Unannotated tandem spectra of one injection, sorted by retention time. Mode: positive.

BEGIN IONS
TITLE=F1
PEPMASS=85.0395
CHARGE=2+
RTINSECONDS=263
65.0387 1
67.0544 3
85.0396 100
END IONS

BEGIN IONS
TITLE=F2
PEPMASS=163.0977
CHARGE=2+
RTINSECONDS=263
54.0342 100
55.0546 6
57.0702 22
81.0447 74
82.0525 5
89.0597 17
101.0961 4
107.0492 4
107.0702 4
122.0476 2
122.0713 61
136.0869 4
140.0818 5
163.0977 35
END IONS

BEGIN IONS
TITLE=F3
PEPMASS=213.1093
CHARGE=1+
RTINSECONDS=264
213.1097 100
END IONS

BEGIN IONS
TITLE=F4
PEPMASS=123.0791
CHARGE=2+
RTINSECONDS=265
81.0699 2
82.0526 100
123.0804 28
END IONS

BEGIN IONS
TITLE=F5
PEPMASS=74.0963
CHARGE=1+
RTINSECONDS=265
74.0600 1
74.0964 100
END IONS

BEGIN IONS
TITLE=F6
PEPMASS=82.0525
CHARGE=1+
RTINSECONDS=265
54.0341 49
55.0312 8
55.0375 59
67.0293 10
82.0525 100
END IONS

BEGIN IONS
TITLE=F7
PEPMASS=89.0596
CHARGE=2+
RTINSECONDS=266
58.0290 3
67.8962 2
71.0686 6
71.4273 2
72.0444 15
72.0809 3
73.6280 2
74.2434 2
75.5146 2
77.8014 2
81.0517 2
82.0025 2
89.0597 100
91.6212 4
END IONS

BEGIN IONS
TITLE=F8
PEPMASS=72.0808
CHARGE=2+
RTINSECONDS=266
55.0420 1
55.0546 6
57.0576 2
72.0808 100
END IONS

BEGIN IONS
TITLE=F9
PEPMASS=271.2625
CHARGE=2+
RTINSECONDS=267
55.0546 25
57.0702 100
59.0494 10
67.0544 6
69.0700 43
71.0492 7
71.0856 61
73.0648 9
81.0699 12
83.0855 34
85.1012 25
89.0597 10
93.0699 6
95.0855 13
97.0648 10
97.1012 20
101.0597 5
103.0754 57
107.0855 5
109.1013 8
111.0805 5
111.1168 5
117.0910 32
121.1012 9
125.0961 7
131.1068 9
135.1168 8
271.2628 49
END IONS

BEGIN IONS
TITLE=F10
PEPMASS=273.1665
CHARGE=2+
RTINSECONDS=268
227.1253 1
273.1669 100
END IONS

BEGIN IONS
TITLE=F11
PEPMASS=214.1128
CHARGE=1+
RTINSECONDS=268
55.0545 1
76.0393 1
83.0491 3
99.0803 1
214.1131 100
END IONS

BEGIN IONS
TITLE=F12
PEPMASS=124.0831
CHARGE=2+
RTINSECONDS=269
82.0525 1
83.0239 1
83.0559 2
83.0603 4
124.0870 100
END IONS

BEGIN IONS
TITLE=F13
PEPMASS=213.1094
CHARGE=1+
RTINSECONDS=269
213.1096 100
213.1462 1
END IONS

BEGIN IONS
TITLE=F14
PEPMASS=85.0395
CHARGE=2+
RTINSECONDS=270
67.0544 1
68.0496 1
85.0396 100
END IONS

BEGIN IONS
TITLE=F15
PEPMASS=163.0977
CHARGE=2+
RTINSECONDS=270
54.0342 100
55.0546 6
57.0702 13
81.0447 74
82.0526 5
89.0597 13
101.0961 3
107.0701 3
107.0854 2
122.0712 54
123.0791 3
136.0869 2
140.0818 4
163.0978 30
END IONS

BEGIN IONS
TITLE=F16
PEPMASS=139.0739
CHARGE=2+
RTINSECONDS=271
55.0546 7
56.0499 7
57.0212 20
57.0701 6
58.0291 10
68.9972 13
69.0700 9
70.0652 16
79.0542 9
81.0447 5
81.0699 15
84.0807 7
93.0699 16
95.0490 8
95.0855 17
96.0808 15
97.0648 44
97.0760 76
98.0474 100
98.0713 5
98.0964 66
110.0838 10
111.0076 12
111.0916 72
121.1012 69
122.0964 11
124.0994 10
139.0752 66
END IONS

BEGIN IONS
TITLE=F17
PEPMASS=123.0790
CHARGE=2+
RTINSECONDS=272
81.0699 3
82.0525 100
123.0804 31
END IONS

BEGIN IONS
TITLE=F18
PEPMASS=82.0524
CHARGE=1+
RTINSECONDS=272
54.0341 38
55.0375 100
80.0154 10
82.0526 93
END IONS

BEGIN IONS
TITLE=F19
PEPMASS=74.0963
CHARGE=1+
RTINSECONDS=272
74.0601 1
74.0964 100
END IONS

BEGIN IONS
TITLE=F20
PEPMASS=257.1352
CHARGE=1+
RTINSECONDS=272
169.1333 1
257.1356 100
END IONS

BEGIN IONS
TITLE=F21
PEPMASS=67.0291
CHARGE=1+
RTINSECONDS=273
65.0387 1
67.0292 100
END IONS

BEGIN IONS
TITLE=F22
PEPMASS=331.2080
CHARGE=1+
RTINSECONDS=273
331.2085 100
END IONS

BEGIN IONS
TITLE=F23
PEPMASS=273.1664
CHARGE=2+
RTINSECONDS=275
273.0911 2
273.1669 100
END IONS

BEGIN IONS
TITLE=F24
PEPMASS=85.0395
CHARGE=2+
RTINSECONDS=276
67.0544 1
68.0496 1
85.0396 100
END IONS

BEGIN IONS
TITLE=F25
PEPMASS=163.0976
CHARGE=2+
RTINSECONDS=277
54.0342 100
55.0545 4
57.0702 15
81.0447 68
82.0525 4
89.0598 11
122.0713 55
123.0790 5
136.0870 3
140.0818 5
163.0979 25
END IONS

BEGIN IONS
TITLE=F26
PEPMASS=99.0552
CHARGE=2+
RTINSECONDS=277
54.0342 1
55.0375 2
55.0545 1
56.0498 8
57.0450 24
58.0290 37
58.0528 3
58.0654 6
67.0544 2
69.0700 1
71.0492 4
71.0604 3
72.0444 18
79.0542 3
81.0448 1
81.0699 6
82.0481 10
82.0651 7
84.0557 1
91.6218 1
99.0553 100
END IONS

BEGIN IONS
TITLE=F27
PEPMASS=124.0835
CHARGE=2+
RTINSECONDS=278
73.8078 1
82.0525 1
83.0241 1
83.0561 2
83.0604 4
124.0870 100
END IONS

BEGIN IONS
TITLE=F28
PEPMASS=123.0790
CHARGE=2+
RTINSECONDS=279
82.0525 100
123.0804 51
END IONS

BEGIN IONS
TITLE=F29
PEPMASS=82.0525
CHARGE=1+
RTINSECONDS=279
51.9371 6
54.0341 40
55.0375 100
67.0292 8
82.0526 92
END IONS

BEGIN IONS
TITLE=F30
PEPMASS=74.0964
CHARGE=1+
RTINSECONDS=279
74.0601 1
74.0964 100
END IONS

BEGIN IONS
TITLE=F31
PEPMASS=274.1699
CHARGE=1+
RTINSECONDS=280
274.0948 1
274.1703 100
END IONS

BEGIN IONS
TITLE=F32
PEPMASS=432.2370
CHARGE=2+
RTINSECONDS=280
69.0336 10
83.0491 3
85.0284 3
107.0855 11
111.0440 4
119.0856 100
129.0546 6
133.0648 2
135.0804 48
147.0652 3
END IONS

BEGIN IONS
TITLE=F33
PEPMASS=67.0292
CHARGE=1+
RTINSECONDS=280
65.0388 1
67.0292 100
END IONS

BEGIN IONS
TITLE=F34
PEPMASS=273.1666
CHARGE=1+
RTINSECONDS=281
273.1669 100
END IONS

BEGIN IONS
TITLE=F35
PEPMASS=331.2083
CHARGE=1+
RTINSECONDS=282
116.1071 1
331.2085 100
END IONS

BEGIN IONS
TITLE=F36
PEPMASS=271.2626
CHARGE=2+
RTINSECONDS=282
55.0546 20
57.0702 100
59.0494 10
67.0544 7
69.0700 43
71.0492 8
71.0856 58
73.0648 11
81.0699 14
83.0491 5
83.0855 35
85.1012 28
89.0597 12
93.0699 6
95.0855 14
97.0648 9
97.1012 20
103.0753 58
107.0855 6
109.1012 6
111.0804 7
111.1168 5
117.0910 29
121.1012 9
125.0962 6
131.1067 9
135.1168 6
271.2628 45
END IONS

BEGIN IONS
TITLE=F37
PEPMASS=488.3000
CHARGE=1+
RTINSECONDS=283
74.0964 100
END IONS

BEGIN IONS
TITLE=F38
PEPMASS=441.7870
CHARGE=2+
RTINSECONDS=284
81.0699 23
84.0808 21
85.0648 14
115.0389 9
123.1168 74
143.0941 18
159.0653 22
166.1591 10
184.1332 49
184.1696 31
202.1074 64
216.1229 100
227.1385 9
234.1774 17
245.1492 19
264.6670 11
284.1853 25
284.6828 79
285.1823 29
291.1930 12
302.1956 8
327.2272 11
334.7271 28
367.2585 9
391.7430 8
485.2856 19
528.3282 10
585.3743 15
END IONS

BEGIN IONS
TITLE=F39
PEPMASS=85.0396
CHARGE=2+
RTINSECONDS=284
85.0396 100
85.0648 1
85.0761 1
END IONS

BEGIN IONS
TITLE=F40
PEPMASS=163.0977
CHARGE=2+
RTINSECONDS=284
54.0342 100
55.0545 4
57.0702 9
81.0447 68
82.0525 4
89.0597 8
122.0712 54
123.0792 2
136.0871 5
140.0818 5
163.0978 25
END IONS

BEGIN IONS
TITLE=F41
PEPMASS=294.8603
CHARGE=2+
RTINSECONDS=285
57.0702 24
58.0654 9
67.0543 12
81.0699 47
84.0808 29
85.0648 26
95.0855 10
99.0440 12
102.0913 14
114.5652 27
115.0389 10
123.1168 84
126.0550 8
133.0648 86
143.0941 85
143.5959 11
145.0496 31
159.0652 22
162.0761 10
169.0971 9
184.1332 19
202.1074 100
203.1107 7
216.1229 61
227.1388 20
245.1492 23
250.1540 9
302.1958 12
END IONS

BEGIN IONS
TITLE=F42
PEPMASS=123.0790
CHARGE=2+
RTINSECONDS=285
82.0525 100
123.0794 6
END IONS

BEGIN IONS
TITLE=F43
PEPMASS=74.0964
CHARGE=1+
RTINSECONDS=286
74.0601 1
74.0964 100
END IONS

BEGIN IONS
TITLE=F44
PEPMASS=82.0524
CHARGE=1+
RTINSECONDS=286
52.9204 7
54.0341 50
55.0375 70
82.0526 100
END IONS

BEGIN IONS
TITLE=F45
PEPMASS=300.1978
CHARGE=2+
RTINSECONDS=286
57.0702 23
67.0544 8
81.0699 17
84.0808 7
85.0648 28
99.0440 10
114.5651 6
115.0389 9
123.0784 8
123.1168 47
140.1434 8
143.0941 100
143.5959 9
145.0495 6
159.0652 23
162.0761 8
165.1072 9
184.1332 14
193.1386 26
202.1074 48
216.1229 65
227.1388 10
245.1492 24
250.1540 32
302.1959 10
324.2162 6
345.2378 6
459.2696 13
END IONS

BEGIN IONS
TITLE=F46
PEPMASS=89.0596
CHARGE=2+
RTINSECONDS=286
52.6884 7
61.3471 7
63.5654 6
67.1985 6
69.3294 8
70.9597 6
76.4323 7
83.5661 6
89.0597 100
92.9517 8
93.1314 8
104.4283 7
105.3470 7
END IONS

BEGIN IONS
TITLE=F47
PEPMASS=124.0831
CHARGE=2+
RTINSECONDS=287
73.8084 1
82.0526 1
83.0240 1
83.0560 1
83.0603 4
124.0870 100
END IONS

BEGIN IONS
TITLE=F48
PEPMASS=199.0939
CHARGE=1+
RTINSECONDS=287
58.0654 4
81.0698 1
123.1168 2
199.0941 100
END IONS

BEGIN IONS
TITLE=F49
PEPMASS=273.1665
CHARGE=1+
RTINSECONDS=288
273.1669 100
END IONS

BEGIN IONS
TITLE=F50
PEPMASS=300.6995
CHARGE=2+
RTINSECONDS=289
57.0702 21
67.0544 7
81.0699 15
84.0808 8
85.0648 25
99.0441 7
115.0390 8
123.0784 7
123.1168 41
124.1202 6
140.1434 6
143.0941 100
143.5959 21
159.0652 18
165.1072 8
184.1333 7
193.1385 22
193.6403 7
202.1074 37
216.1229 49
217.1264 8
227.1389 11
245.1493 26
250.1540 19
250.6557 10
324.2163 6
345.2378 6
459.2698 9
END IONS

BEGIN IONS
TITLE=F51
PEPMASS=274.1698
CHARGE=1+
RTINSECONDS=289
74.0964 47
274.1702 100
END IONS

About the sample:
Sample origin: Mus musculus
Instrument: Thermo Exactive Plus Orbitrap
This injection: method: HILIC, positive mode; material: bone marrow-derived macrophages; treatment: medium control (no LPS, complete medium); genotype: wild type; time: 9 h; chromatography: HILIC; XBridge BEH Amide (150 x 2.1mm, 2.5um)
Project: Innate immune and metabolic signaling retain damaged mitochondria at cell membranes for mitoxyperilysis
